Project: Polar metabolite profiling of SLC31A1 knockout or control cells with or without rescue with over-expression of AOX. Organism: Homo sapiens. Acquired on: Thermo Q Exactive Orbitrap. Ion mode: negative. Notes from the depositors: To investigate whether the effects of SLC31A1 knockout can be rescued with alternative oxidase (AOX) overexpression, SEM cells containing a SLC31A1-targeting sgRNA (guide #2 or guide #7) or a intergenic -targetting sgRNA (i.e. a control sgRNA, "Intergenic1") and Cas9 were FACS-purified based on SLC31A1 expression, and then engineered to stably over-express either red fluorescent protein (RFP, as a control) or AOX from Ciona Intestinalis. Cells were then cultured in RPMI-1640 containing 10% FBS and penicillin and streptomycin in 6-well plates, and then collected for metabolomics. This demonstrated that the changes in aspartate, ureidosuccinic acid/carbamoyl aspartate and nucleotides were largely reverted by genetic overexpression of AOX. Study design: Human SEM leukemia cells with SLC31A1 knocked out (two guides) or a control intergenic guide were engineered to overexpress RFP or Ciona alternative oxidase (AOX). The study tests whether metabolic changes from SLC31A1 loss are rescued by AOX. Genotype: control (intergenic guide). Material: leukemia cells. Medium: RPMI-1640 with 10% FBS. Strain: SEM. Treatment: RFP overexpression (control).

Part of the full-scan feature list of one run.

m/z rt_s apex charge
105.019 166 8.6e4 -
415.008 166 8.4e4 1
348.978 166 7.6e4 -
374.246 168 1.3e5 1
223.986 168 1.1e6 1
91.022 168 5.2e5 -
547.963 168 4.6e5 1
199.983 168 2.5e5 -
130.931 168 1.9e5 -
221.022 168 1.5e5 -
456.973 168 1.3e5 1
393.023 168 8.7e4 -
223.073 168 8.4e4 -
72.009 168 7.9e4 -
166.015 168 7.0e4 -
577.090 168 6.8e4 -
429.022 168 6.6e4 -
490.881 169 4.4e5 -
151.001 169 1.4e5 -
122.033 169 8.7e4 -
241.218 169 7.9e4 -
745.561 169 7.6e4 -
116.035 171 3.0e5 -
123.010 171 2.4e5 -
209.003 171 1.5e5 -
143.072 171 1.3e5 -
153.993 171 1.1e5 -
309.171 171 8.6e4 -
185.112 171 7.5e4 -
178.984 172 4.1e5 -
223.025 172 1.1e5 -
287.041 172 9.7e4 -
132.930 172 9.0e4 -
131.035 172 8.6e4 -
185.155 172 8.6e4 -
570.041 172 8.2e4 -
213.041 172 7.9e4 -
73.029 172 7.7e4 -
306.966 172 7.7e4 -
274.057 174 8.5e4 -
